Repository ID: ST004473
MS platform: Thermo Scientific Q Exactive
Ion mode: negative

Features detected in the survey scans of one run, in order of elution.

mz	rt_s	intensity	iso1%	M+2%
535.283	118	2.6e5	-	-
459.231	118	2.0e5	-	-
250.145	119	3.4e5	-	-
327.181	119	8.3e5	-	-
369.136	119	2.8e5	-	-
316.117	119	2.7e5	39	-
337.185	119	2.1e5	-	-
315.137	119	2.3e5	-	-
249.150	120	7.3e5	17	-
313.165	120	7.3e5	-	-
323.169	120	3.0e5	23	-
263.166	120	2.5e5	20	-
253.966	120	6.7e5	20	-
385.132	120	6.1e5	-	-
483.170	120	4.7e5	27	-
504.946	120	3.0e5	22	83
235.098	120	2.9e5	-	-
157.901	120	2.3e5	-	-
471.168	120	1.8e5	-	-
841.503	120	3.5e5	-	-
314.976	120	2.3e5	-	-
309.154	120	2.2e5	-	-
308.120	120	2.0e5	44	-
182.010	122	2.0e5	-	-
842.507	122	2.0e5	35	-
228.913	122	2.7e5	-	-
321.175	123	1.0e6	15	-
221.046	123	4.3e5	12	-
106.041	123	3.7e5	-	-
277.185	123	2.5e5	-	-
230.013	123	2.2e5	-	-
275.169	123	2.1e5	-	-
359.116	123	1.7e5	-	-
195.030	124	4.3e5	-	-
269.213	124	2.3e5	-	-
299.078	124	1.2e6	17	-
299.095	125	5.5e5	-	-
235.062	125	2.0e5	-	-
397.333	125	8.7e5	29	-
293.631	125	7.4e5	-	-
223.134	125	6.6e5	14	-
291.615	125	4.9e5	30	-
193.087	125	4.4e5	12	-
432.222	125	5.2e5	28	-
285.615	126	6.3e5	30	-
286.623	126	1.4e6	29	-
292.623	126	1.2e6	34	-
294.132	126	2.6e5	-	-
284.086	126	2.2e5	-	-
551.269	127	2.3e5	39	-
207.067	127	3.3e5	-	-
280.613	127	2.0e5	-	-
553.285	127	1.8e5	-	-
280.623	128	5.3e5	36	-
169.014	128	3.9e5	-	-
255.590	128	3.5e5	-	-
262.096	128	2.5e5	26	-
361.151	128	2.0e5	-	-
193.051	128	1.1e6	-	-
278.607	128	7.6e5	33	-
411.349	128	4.6e5	26	-
313.275	128	2.2e5	-	-
511.183	128	1.9e5	-	-
255.088	129	1.3e6	-	-
249.078	129	1.1e6	-	-
179.035	129	1.1e6	12	-
483.152	129	3.2e5	26	-
257.213	130	5.0e5	18	-
249.580	130	3.1e5	-	-
239.129	130	7.9e5	-	-
241.574	130	5.7e5	20	-
234.065	130	4.4e5	27	-
207.012	130	3.3e5	-	-
247.073	130	3.1e5	-	-
370.305	130	2.7e5	-	-
172.025	130	2.5e5	-	-
121.066	130	2.1e5	-	-
369.301	132	1.1e6	-	-
450.302	132	2.7e5	-	-
372.222	132	2.3e5	-	-
271.228	132	8.0e5	-	-
817.503	132	6.6e5	53	-
793.503	132	6.3e5	50	-
440.318	132	4.4e5	-	-
339.182	132	3.2e5	-	-
285.244	132	2.2e5	-	-
430.333	132	1.3e6	27	-
795.518	132	5.5e5	-	-
106.041	132	3.7e5	-	-
342.237	132	3.0e5	-	-
393.374	132	2.4e5	-	-
429.322	132	1.8e5	-	-
137.024	132	7.3e5	-	-
285.062	132	4.7e5	-	-
428.318	132	2.9e5	-	-
511.437	132	2.2e5	-	-
349.151	132	1.7e5	-	-
426.302	133	5.0e5	-	-
181.087	133	4.8e5	-	-
213.012	133	2.9e5	-	-
93.035	133	2.2e5	-	-
291.161	133	2.1e5	-	-
414.305	133	1.8e5	-	-
211.061	133	1.8e5	-	-
416.318	133	6.4e5	-	-
465.431	133	4.4e5	-	-
437.400	133	3.5e5	-	-
379.358	133	2.5e5	-	-
473.165	133	4.2e5	-	-
327.467	133	2.5e5	-	-
386.238	133	1.9e5	-	-
352.331	133	1.8e5	-	-
655.474	134	1.4e6	52	26
359.208	134	2.7e5	-	-
381.374	134	2.5e5	-	-
449.364	134	1.8e5	-	-
295.610	134	1.4e6	30	-
277.145	134	9.2e5	-	-
382.332	134	6.4e5	-	-
402.302	134	6.1e5	-	-
743.488	134	4.8e5	-	-
233.155	134	3.3e5	-	-
328.049	134	3.3e5	-	-
767.487	134	3.2e5	-	-
287.078	134	2.4e5	-	-
216.169	134	2.3e5	-	-
413.183	134	2.1e5	-	-
592.226	134	1.9e5	-	-
798.539	134	1.9e5	-	-
295.119	134	1.8e5	-	-
333.280	134	1.1e6	22	-
397.352	134	8.7e5	-	-
451.380	134	7.0e5	34	-
347.135	134	3.8e5	-	-
325.217	134	3.4e5	-	-
361.312	134	3.2e5	-	-
115.921	134	2.8e5	-	-
303.146	134	2.4e5	-	-
783.483	134	2.4e5	-	-
539.396	134	2.0e5	-	-
357.280	135	1.3e6	-	-
325.312	135	8.9e5	-	-
359.296	135	7.6e5	24	-
394.333	135	6.8e5	-	-
243.197	135	6.1e5	-	-
327.006	135	4.9e5	-	-
479.411	135	4.3e5	-	-
497.421	135	2.8e5	-	-
356.253	135	2.6e5	-	-
455.266	135	2.5e5	-	-
371.317	135	2.4e5	-	-
509.348	135	2.4e5	-	-
511.364	135	2.2e5	-	-
197.082	135	2.0e5	-	-
215.165	135	1.4e6	-	-
423.349	135	8.7e5	34	-
351.327	135	6.5e5	-	-
423.221	135	5.1e5	-	-
323.295	135	4.2e5	-	-
465.395	135	3.9e5	-	-
307.119	135	3.5e5	-	-
241.145	135	2.8e5	-	-
400.279	135	2.6e5	-	-
567.427	135	2.4e5	-	-
342.247	135	2.2e5	-	-
467.302	135	2.2e5	-	-
551.432	135	2.2e5	-	-
273.099	135	2.1e5	-	-
395.353	135	1.3e6	-	-
437.364	135	1.0e6	-	-
368.317	135	1.0e6	31	-
509.421	135	7.4e5	36	-
469.390	135	7.0e5	-	-
335.296	135	6.8e5	31	-
493.390	135	5.3e5	-	-
481.426	135	4.2e5	-	-
146.908	135	3.8e5	-	-
399.166	135	3.5e5	-	-
465.322	135	3.3e5	-	-
359.172	135	3.0e5	-	-
551.468	135	3.0e5	-	-
421.333	135	2.9e5	-	-
201.113	135	2.8e5	-	-
379.322	135	2.6e5	-	-
507.369	135	2.6e5	-	-
567.463	135	2.5e5	-	-
565.448	135	2.4e5	-	-
457.281	135	2.4e5	-	-
401.254	135	2.0e5	-	-
399.203	135	2.0e5	-	-
612.509	136	1.2e6	-	-
654.303	136	9.7e5	-	-
392.317	136	7.5e5	34	-
633.489	136	7.1e5	30	-
263.130	136	4.7e5	-	-
306.243	136	4.4e5	-	-
649.614	136	4.2e5	-	-
627.275	136	3.8e5	-	-
427.161	136	3.6e5	-	-
411.203	136	2.9e5	-	-
